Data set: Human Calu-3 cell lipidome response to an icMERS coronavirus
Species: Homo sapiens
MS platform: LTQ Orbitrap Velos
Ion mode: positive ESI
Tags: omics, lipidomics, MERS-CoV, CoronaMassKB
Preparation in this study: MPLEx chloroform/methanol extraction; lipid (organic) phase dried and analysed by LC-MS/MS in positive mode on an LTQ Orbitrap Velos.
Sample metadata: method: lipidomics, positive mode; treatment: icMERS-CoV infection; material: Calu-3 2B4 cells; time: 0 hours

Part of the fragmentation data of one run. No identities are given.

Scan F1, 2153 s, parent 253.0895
84.994 14
111.097 18
123.053 20
135.144 11
143.076 15
150.991 14
155.072 14
165.214 19
169.161 23
177.056 18
192.929 48
195.109 35
196.161 12
207.157 17
211.026 74
217.191 29
235.108 100
236.117 32

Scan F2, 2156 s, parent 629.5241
363.273 2
431.338 17
461.334 3
475.400 7
487.397 3
517.398 34
543.462 7
614.502 1
629.523 100

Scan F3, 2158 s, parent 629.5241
431.335 17
461.362 5
475.458 5
487.455 7
517.414 100
518.455 19
543.451 20

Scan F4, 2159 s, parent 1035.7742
339.189 16
417.012 23
445.318 16
549.292 33
653.217 26
687.176 15
735.454 22
750.396 19
751.356 54
817.618 21
820.671 18
827.938 22
890.641 36
949.453 16
950.795 100
975.546 41
1006.078 20
1016.359 17

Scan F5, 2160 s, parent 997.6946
685.507 100
686.629 19
912.665 10
979.672 8

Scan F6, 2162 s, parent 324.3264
83.043 18
85.082 15
95.015 16
170.107 29
226.230 20
237.166 17
239.163 17
250.104 15
253.247 45
254.251 25
263.923 24
268.316 22
279.143 21
280.869 23
282.175 38
306.235 82
307.276 100
308.188 14

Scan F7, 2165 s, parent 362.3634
189.163 20
193.180 23
201.183 20
237.292 18
253.183 24
267.126 17
277.201 17
278.308 21
303.099 42
304.904 33
307.108 70
313.277 19
315.085 19
317.345 33
320.126 71
327.304 31
344.295 100
345.366 98

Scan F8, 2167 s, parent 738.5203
184.074 100
185.077 25
186.078 11

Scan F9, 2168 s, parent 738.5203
184.016 100
185.076 31
186.047 12
720.476 8

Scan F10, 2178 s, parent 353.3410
109.112 15
123.085 15
137.109 9
143.038 13
151.108 7
163.102 7
167.127 26
199.208 6
209.183 9
294.205 7
295.294 10
297.022 7
307.251 10
310.254 8
317.363 41
321.236 10
335.325 100
336.261 20

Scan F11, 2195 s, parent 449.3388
123.082 6
151.031 5
197.040 5
297.256 5
303.206 6
307.310 5
325.386 5
351.235 5
365.251 11
390.788 13
391.447 11
393.438 5
404.266 5
405.453 5
407.460 4
431.393 100
432.312 20
433.234 8

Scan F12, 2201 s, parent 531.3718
345.342 10
375.240 10
387.182 14
389.321 11
405.493 9
445.864 20
447.044 24
449.073 9
467.213 12
470.016 12
471.244 34
473.408 38
488.229 98
488.971 10
495.544 12
513.539 100
514.507 29
522.383 21

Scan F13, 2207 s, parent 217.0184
111.085 10
115.014 6
117.078 5
134.996 8
155.102 69
157.050 58
158.181 4
161.153 5
162.011 7
173.079 100
175.153 4
199.065 75

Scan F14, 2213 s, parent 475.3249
306.134 12
307.137 12
361.193 11
362.197 64
363.200 100
418.260 9
419.263 30

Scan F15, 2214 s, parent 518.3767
361.193 78
417.256 100
473.319 39

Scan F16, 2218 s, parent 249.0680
109.121 13
113.131 12
127.002 18
149.165 21
161.087 39
162.089 9
165.032 23
175.190 28
176.124 100
189.101 12
191.099 40
193.192 12
203.240 20
206.178 11
207.047 19
213.153 13
216.888 8
231.113 78

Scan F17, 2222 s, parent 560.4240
473.454 16
499.358 100
500.488 9
502.522 6
517.413 83
518.354 5
542.449 25
543.487 8

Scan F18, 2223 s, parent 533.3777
449.344 5
459.518 18
473.507 100
474.406 14
515.532 35
516.469 22
524.987 10

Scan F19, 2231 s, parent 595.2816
239.230 27
322.071 33
535.327 5
549.452 5
576.669 9
578.131 100

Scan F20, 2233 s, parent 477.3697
123.077 6
128.879 6
155.018 7
375.421 6
385.421 7
393.258 7
403.352 7
417.464 9
419.437 19
420.388 12
421.399 20
431.444 7
441.500 14
442.149 6
445.455 6
459.466 100
460.438 29
469.368 6

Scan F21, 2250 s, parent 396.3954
167.040 8
209.176 6
266.106 8
267.224 6
276.253 6
281.275 6
295.271 8
308.233 5
309.298 7
312.037 12
321.208 6
336.358 12
337.417 9
365.215 7
368.399 34
378.383 100
379.322 72
380.411 7

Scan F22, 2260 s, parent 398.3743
111.069 12
123.977 7
128.047 24
151.072 10
199.107 17
208.118 8
212.270 48
223.190 7
273.300 7
299.214 48
310.209 11
339.253 9
350.362 11
352.425 42
356.441 8
366.373 21
381.418 100
383.108 7

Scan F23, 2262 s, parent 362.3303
157.037 1
175.037 2
201.175 2
207.011 1
218.240 3
234.146 1
238.276 1
266.276 1
286.227 2
291.176 4
305.094 3
317.198 1
319.378 3
334.305 2
335.246 2
344.385 8
345.377 13
362.325 100

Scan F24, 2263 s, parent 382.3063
99.044 1
284.332 11
323.332 1
364.358 1
382.306 100

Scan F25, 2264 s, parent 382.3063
284.291 100
354.434 5
364.408 30
365.316 7

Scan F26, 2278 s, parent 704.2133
165.144 18
184.019 100
357.236 13
429.227 15
431.334 13
447.081 62
560.912 13
574.901 13
619.424 19
643.800 45
644.581 16
645.565 26
668.038 17
669.309 64
685.719 24
686.739 73
687.826 22
695.601 14

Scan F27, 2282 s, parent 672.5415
363.288 5
475.427 47
476.438 6
500.438 5
501.507 6
560.434 100
612.538 18
613.526 7

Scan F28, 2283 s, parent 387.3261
173.057 6
201.080 100
202.073 5
219.113 8
352.202 5
369.368 12
370.330 35

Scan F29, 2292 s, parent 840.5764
118.011 12
184.074 100
207.999 67
217.244 11
219.163 12
309.228 14
369.836 14
417.134 13
427.197 12
633.589 16

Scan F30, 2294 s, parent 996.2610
340.031 16
594.398 6
622.268 100
640.240 38
856.788 6
979.238 10

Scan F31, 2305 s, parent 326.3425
121.021 2
136.023 1
205.123 2
207.069 2
213.119 1
214.106 2
221.004 2
237.040 1
250.926 32
265.948 3
267.025 2
268.103 2
271.210 1
281.217 2
290.160 2
308.220 19
309.255 10
326.338 100

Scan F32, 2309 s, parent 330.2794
129.969 14
177.125 13
204.137 14
208.964 9
218.030 7
244.901 28
246.055 10
250.954 16
253.046 63
254.947 17
270.232 100
271.129 14
272.072 19
277.072 7
295.347 9
301.743 8
312.320 21
313.268 50

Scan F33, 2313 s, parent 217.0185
111.090 4
130.095 6
139.084 5
155.070 68
157.069 64
158.050 6
172.088 6
173.144 100
175.168 12
189.245 7
199.128 32

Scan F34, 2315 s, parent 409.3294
108.989 5
125.058 4
156.917 5
171.191 5
179.079 4
205.219 4
221.222 5
293.739 4
295.255 5
325.097 5
335.338 5
349.388 5
351.356 6
366.221 5
367.367 5
381.413 4
391.372 100
392.372 9

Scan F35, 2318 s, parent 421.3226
85.065 23
113.125 9
127.081 34
128.101 40
129.120 15
148.965 14
275.138 23
276.205 38
277.216 55
290.276 11
293.206 10
294.310 27
295.223 19
355.375 12
361.348 10
376.265 78
385.404 10
403.395 100

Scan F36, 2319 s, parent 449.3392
123.052 5
193.176 5
195.207 7
235.132 5
247.196 9
291.128 7
305.209 7
307.283 6
389.379 19
391.317 10
393.116 7
403.395 9
405.473 5
407.430 7
413.502 12
431.463 100
432.513 15
433.250 7

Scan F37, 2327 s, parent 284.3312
70.051 5
97.085 11
125.014 4
134.019 5
165.065 4
195.200 11
211.222 9
224.176 5
227.009 9
230.252 6
235.204 6
242.222 5
266.308 81
267.259 100

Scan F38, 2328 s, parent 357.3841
135.092 6
139.087 4
149.069 6
163.059 4
209.192 7
227.190 4
266.055 6
269.246 6
273.190 5
283.187 12
294.335 5
297.194 6
299.369 8
312.309 100
314.201 5
322.178 5
339.355 21
340.310 11

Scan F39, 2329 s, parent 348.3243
112.076 4
156.039 4
160.895 3
165.208 5
185.866 3
206.976 9
253.838 4
309.269 4
328.208 4
330.319 4
348.326 100

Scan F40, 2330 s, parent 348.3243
163.072 34
167.097 21
189.223 20
206.929 23
222.278 21
225.175 17
230.085 38
246.093 18
289.101 31
292.022 20
306.314 19
307.272 23
312.284 35
313.166 19
319.216 17
330.158 100
331.092 30
333.278 29

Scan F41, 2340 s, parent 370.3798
129.007 8
147.099 5
259.227 20
286.992 5
329.157 7
330.186 4
353.355 100
354.239 7
355.201 18

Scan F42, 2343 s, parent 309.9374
95.085 78
97.101 100
111.115 44
123.117 77
128.954 92
150.812 46
168.923 49
170.155 63
184.172 76
212.201 83
226.218 67
238.889 48
240.232 73
258.030 50
275.269 41
290.238 42
293.287 57

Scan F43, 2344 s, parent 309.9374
109.062 11
111.130 13
170.161 13
180.092 11
184.120 21
198.092 30
212.187 33
222.152 13
226.212 40
235.178 13
240.269 52
254.305 71
263.268 21
268.193 21
274.324 14
291.332 49
292.231 100
293.267 53

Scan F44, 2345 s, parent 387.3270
173.024 8
201.074 100
202.050 10
219.212 9
369.359 23

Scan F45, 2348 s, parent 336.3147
81.018 12
125.063 14
137.168 14
163.025 11
191.068 13
207.059 13
216.196 13
237.120 10
252.255 18
262.257 12
263.238 14
273.302 13
280.210 16
301.344 24
308.212 13
318.256 34
319.301 100
326.731 11

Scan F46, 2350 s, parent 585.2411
211.096 31
339.963 21
567.577 21
568.233 100

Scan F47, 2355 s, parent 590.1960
253.239 8
306.319 8
318.117 6
331.368 5
447.383 12
505.374 10
513.440 12
529.687 9
532.303 8
546.155 7
554.622 21
555.395 12
563.403 15
568.705 6
571.603 27
572.549 40
573.424 100
581.626 6

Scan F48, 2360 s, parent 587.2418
211.185 16
212.202 12
213.195 5
340.039 8
341.029 4
341.965 12
527.285 4
529.280 7
568.804 9
570.125 100

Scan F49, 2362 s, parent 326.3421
89.115 9
123.096 9
174.990 12
177.108 8
183.207 12
212.217 10
223.123 14
250.954 89
253.143 7
265.102 8
266.187 10
267.058 33
269.240 10
270.290 17
281.218 8
284.207 30
285.240 12
308.327 100

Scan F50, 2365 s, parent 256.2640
88.072 8
145.078 14
149.090 8
152.904 6
156.168 12
171.167 14
184.095 9
185.929 11
192.149 10
196.156 29
198.145 9
199.212 6
201.180 6
215.210 9
218.997 9
220.193 8
238.238 100
239.225 47

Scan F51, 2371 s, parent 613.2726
195.011 15
351.338 10
356.147 34
357.082 22
358.122 17
369.227 10
440.739 17
488.035 14
494.547 14
521.467 11
528.007 16
529.251 15
531.344 19
552.940 23
569.517 16
595.205 100
595.822 11
596.436 35

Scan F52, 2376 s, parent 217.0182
114.121 11
129.046 5
135.012 6
155.066 44
157.072 38
158.090 4
171.033 5
173.117 58
199.175 100
199.873 7

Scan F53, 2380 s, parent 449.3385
151.144 18
153.163 21
163.181 22
165.146 39
191.177 32
205.186 24
263.193 21
309.222 18
323.301 41
325.087 29
351.369 25
376.416 40
391.450 51
403.711 22
404.457 30
413.410 100
432.393 57
433.123 36

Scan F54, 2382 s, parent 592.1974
434.439 21
445.496 23
489.537 29
498.182 45
504.462 23
515.305 18
529.332 22
530.655 17
531.525 20
532.419 19
533.448 19
534.370 27
536.456 37
547.629 33
557.432 40
573.890 49
574.637 100
575.685 93

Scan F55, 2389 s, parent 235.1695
94.987 4
105.090 5
113.006 9
119.109 4
128.969 18
134.993 5
151.138 15
165.125 9
167.117 8
175.108 16
177.199 6
179.066 24
180.068 10
190.934 5
193.000 51
217.133 100
217.935 12

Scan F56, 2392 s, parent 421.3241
85.110 19
127.049 33
128.123 20
129.052 7
137.122 8
148.989 15
150.065 9
193.071 7
275.255 25
276.198 42
277.134 46
294.322 17
295.203 31
348.964 8
359.262 9
376.282 65
403.359 100
404.453 15

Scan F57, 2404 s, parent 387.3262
173.146 11
201.041 100
217.111 10
219.157 8
243.112 7
352.337 12
369.398 23
370.397 20

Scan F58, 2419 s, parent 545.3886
206.974 7
293.242 10
323.261 12
375.440 8
391.421 8
431.526 12
457.360 9
460.266 11
469.558 9
485.438 17
487.385 14
489.408 9
499.490 11
500.397 15
503.414 7
513.622 12
514.410 9
527.582 100

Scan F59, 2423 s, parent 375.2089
319.147 100
320.204 12
357.323 10

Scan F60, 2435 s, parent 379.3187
109.139 16
137.051 10
151.145 10
169.164 10
179.131 9
183.120 11
211.245 10
239.200 12
267.118 9
269.295 8
291.205 7
295.305 14
305.380 14
319.326 7
343.374 15
347.400 14
361.411 100
362.258 14

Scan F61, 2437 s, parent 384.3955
175.077 8
201.192 5
251.180 4
297.314 4
310.340 50
323.337 100
324.299 9
325.063 5
337.320 5
338.401 5
339.342 6
366.301 41
367.296 24

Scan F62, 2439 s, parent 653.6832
326.353 93
328.335 100
494.454 4
635.626 7
636.539 10
644.544 5

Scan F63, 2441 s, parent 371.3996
116.968 28
128.954 6
195.036 100
268.951 8
310.997 5
371.404 13

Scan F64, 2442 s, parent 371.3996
128.975 19
147.067 29
194.964 12
203.080 7
241.199 29
259.135 100
268.991 9
283.285 12
289.048 7
295.134 7
310.856 18
313.234 12
326.364 9
329.036 78
353.286 64
354.356 29
355.151 94
356.126 18

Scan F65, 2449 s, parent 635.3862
457.302 30
513.374 10
523.340 5
579.371 100

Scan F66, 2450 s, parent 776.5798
183.992 100
577.631 10
591.590 17
610.463 7
733.668 5
758.642 70

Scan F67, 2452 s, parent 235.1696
57.081 8
109.144 8
121.090 5
123.163 15
128.996 13
132.969 7
138.090 6
175.184 11
179.135 54
189.055 10
192.069 11
193.090 61
217.139 100

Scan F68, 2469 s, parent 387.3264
135.001 6
149.037 5
163.181 4
173.015 9
175.158 5
177.206 5
191.237 7
201.090 100
201.960 5
217.125 17
219.161 12
233.196 11
243.172 17
264.092 4
327.692 4
345.292 7
369.327 59

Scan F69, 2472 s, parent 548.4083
376.408 4
394.452 35
530.443 100
531.426 10

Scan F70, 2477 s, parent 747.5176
184.074 100
185.077 13
463.218 9

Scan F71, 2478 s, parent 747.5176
184.029 100
185.039 40
311.218 40
339.249 31
364.363 26
365.365 49
383.264 38
390.335 21
391.412 27
463.258 48
589.579 20
607.323 20
623.585 42
649.655 22
703.720 20
729.488 91
730.535 43
739.139 35

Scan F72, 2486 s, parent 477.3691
165.131 4
271.266 5
417.434 8
419.444 14
420.442 14
421.419 10
422.376 6
432.500 7
433.386 8
434.924 4
449.510 4
459.425 100
460.409 32
467.996 5

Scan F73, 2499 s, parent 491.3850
403.334 5
407.317 4
417.510 6
431.267 10
433.484 7
434.508 5
445.540 8
447.222 7
455.451 19
473.447 100
474.458 5
482.761 8

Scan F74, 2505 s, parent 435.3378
85.031 37
127.171 44
128.094 28
141.166 55
142.057 46
274.962 22
276.148 48
277.242 44
289.213 25
290.335 57
291.300 54
294.250 22
308.290 21
309.192 29
323.001 38
324.931 33
377.435 62
417.472 100
